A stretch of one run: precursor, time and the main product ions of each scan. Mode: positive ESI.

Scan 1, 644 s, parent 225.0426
strong (>30%): 207.1184 208.9645
medium (5-30%): 81.0577 97.1279 104.9764 109.0248 111.1246 113.0429 123.0250 137.0464 149.0763 151.0760 155.1225 165.1099 169.0591 179.1882 183.1050 189.2058 208.0096 211.1418
weak (<5%): 124.0732 167.1355

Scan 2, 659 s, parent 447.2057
strong (>30%): 353.1874 447.2056
medium (5-30%): 165.0311 297.1247 391.1428
weak (<5%): 128.9534 149.0235 241.0620 335.0804

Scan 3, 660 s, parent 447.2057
strong (>30%): 353.2738 391.2072
medium (5-30%): 99.0990 141.1483 289.0757 297.1543 307.2638 354.3788 392.2263 403.1507 429.3931 430.3371 431.1824
weak (<5%): 85.0839 325.3915 335.2114 342.9824 386.3246 387.4020 389.0257

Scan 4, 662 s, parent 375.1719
strong (>30%): 263.0466 319.1090 375.1718
weak (<5%): 291.1942

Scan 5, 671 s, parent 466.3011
strong (>30%): 421.2191
medium (5-30%): 319.2617 422.1429 448.3888 449.2812
weak (<5%): 337.2714 403.2625 410.3398 424.2881 457.2989

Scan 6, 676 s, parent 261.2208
strong (>30%): 243.1706
medium (5-30%): 121.0258 135.0392 147.0386 149.0519 161.0988 163.0805 173.0881 177.1129 187.0818 233.1840 261.2189
weak (<5%): 133.0638 145.0373 153.0532 159.0451 175.1092 201.0869 215.1082

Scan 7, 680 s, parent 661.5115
strong (>30%): 522.4182 643.5657
medium (5-30%): 474.4571 549.5353
weak (<5%): 523.4324 531.5287 587.6531

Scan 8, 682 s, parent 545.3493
strong (>30%): 249.8708 527.4323 528.4210
medium (5-30%): 164.9544 169.9212 233.0092 339.4035 351.2577 379.0458 380.2698 445.2886 447.3829 458.9895 460.1544 464.1299 472.9406 482.4194 485.3078 487.2403 501.1828 510.1380 515.4790

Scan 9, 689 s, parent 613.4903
strong (>30%): 318.2746 357.1850 531.3378
medium (5-30%): 259.1808 316.2534 316.9233 355.1159 356.0831 358.0218 451.3047 527.2513 528.6033 532.3297 550.3651 553.9937 568.3878 578.5073 591.1592 595.5303 596.5451 601.4365 604.9886

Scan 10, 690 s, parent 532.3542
strong (>30%): 375.1717 431.2339 487.2966
medium (5-30%): 532.3546
weak (<5%): 319.1093

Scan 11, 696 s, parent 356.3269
strong (>30%): 318.2839 338.3001 339.1541
medium (5-30%): 176.1075 181.1339 185.1058 197.1290 199.0859 210.0807 235.0226 254.1168 256.2332 268.1447 269.0654 284.2710 294.1087 298.1393 310.3043 311.1544 320.2550 340.2502 347.8434

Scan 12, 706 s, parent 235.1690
strong (>30%): 217.1421
medium (5-30%): 97.0359 121.0682 123.0415 135.0612 151.0887 161.1520 165.0669 175.1145 179.1739 189.0955 193.0566 207.1852
weak (<5%): 69.0936 83.1148 113.1224 137.1371 139.1617 149.1176 153.1488 177.1891 199.1588

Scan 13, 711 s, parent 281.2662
strong (>30%): 246.2094 264.2142
medium (5-30%): 263.2186
weak (<5%): 166.1689 180.2097 185.1745 245.2915 265.2021

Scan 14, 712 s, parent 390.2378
strong (>30%): 306.1545
medium (5-30%): 307.1387 362.3551
weak (<5%): 223.0403 372.2975

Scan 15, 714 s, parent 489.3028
strong (>30%): 376.1748 377.1777
medium (5-30%): 319.1108 320.1128 321.1154 375.1727 432.2366 433.2393
weak (<5%): 170.9946 218.9912 316.3225

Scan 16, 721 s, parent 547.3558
strong (>30%): 487.3444
medium (5-30%): 249.9685 463.1080 465.3353 488.1817 529.4550 530.4431 539.2523
weak (<5%): 165.0367 255.2665 339.0699 412.3774 441.4221 460.7148 475.4649 485.2662 489.3965 490.0491 503.0214 507.1847 509.0056 520.5888

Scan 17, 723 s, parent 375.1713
strong (>30%): 319.1089 375.1717
medium (5-30%): 263.0465

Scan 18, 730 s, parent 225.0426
strong (>30%): 179.1971 207.1500 208.1219 208.9948
medium (5-30%): 99.1199 105.0092 111.0946 123.1175 127.0405 136.9901 141.0402 147.0119 151.1013 169.0660 189.1138 190.1009 210.9875
weak (<5%): 71.0543 83.0453 149.0411 155.1387 165.1204

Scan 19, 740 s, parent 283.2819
strong (>30%): 248.2419 266.2542
medium (5-30%): 265.2365
weak (<5%): 142.0837 164.2030 171.1416 184.2108 185.1990 213.2586 227.2319 267.2274

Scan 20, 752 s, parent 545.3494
strong (>30%): 460.2370 461.2286 481.9287 485.2073 487.4434 527.4034 528.3364 529.7800 536.4290 539.9848
medium (5-30%): 120.9894 138.9278 208.0452 278.2578 464.2738 488.1354 489.3716 499.4026 509.5452 510.4036 515.3090 518.1056

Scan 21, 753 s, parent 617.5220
strong (>30%): 418.0974 532.4724 533.3248 558.6679 559.7075 561.1616 573.1469 599.4796 600.4717
medium (5-30%): 310.2166 320.3892 362.1691 366.3314 374.3981 375.3313 442.2120 449.3273 529.7166 530.3224 541.6408 544.3105 582.9216

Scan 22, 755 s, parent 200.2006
strong (>30%): 200.2008
weak (<5%): 102.0909

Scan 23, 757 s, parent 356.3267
strong (>30%): 318.2396
medium (5-30%): 110.9745 128.9536 171.9348 218.7848 248.9562 285.2294 286.0104

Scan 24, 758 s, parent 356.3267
strong (>30%): 318.2798 338.2318
medium (5-30%): 233.1604 234.1325 268.2237 299.1497 300.3244 310.3102 311.3035 320.3030 339.2782
weak (<5%): 137.1687 170.0514 178.0918 201.2357 235.1525 266.9939 305.2589 312.0993 313.3121 319.3520 328.3732

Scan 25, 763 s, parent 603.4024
strong (>30%): 545.4241
medium (5-30%): 306.8852 503.2865 585.4460
weak (<5%): 209.1651 269.0600 320.2984 395.3870 406.3826 465.2239 482.5040 518.1132 544.0840 548.0647 560.9876 571.5875 586.4213

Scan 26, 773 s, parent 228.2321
strong (>30%): 210.2384 211.0839
medium (5-30%): 111.0993 112.0583 116.1432 147.0931 169.0184 170.0072 175.1472 192.9261
weak (<5%): 88.0319 99.0808 119.0986 126.1401 128.1336 129.0639 140.1583 155.1604 184.8680 201.0701

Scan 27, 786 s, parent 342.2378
strong (>30%): 324.3773 340.2763
medium (5-30%): 221.2062 245.1809 282.1895 296.3400 297.3405 299.1486 301.2411 306.3083 318.3493 325.2510 327.0290
weak (<5%): 285.1401 326.1085

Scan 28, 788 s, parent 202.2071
strong (>30%): 202.2071
weak (<5%): 128.9535

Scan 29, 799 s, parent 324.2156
strong (>30%): 105.0334 110.9673 117.0689 128.9527 193.0620 222.1189 229.1029 239.1057 240.1124 264.9869 307.1487
medium (5-30%): 110.9916 118.8978 173.0983 234.1011 316.0530 320.9053

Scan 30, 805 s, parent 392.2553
strong (>30%): 308.1966 374.2430
medium (5-30%): 290.1817 307.1844
weak (<5%): 306.1804

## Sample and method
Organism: Homo sapiens
Mass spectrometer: LTQ Orbitrap Velos
Treatment: MERS-CoV delta16 mutant infection
Time: 3 hours
Method: lipidomics, positive mode
Material: Calu-3 2B4 cells
Study: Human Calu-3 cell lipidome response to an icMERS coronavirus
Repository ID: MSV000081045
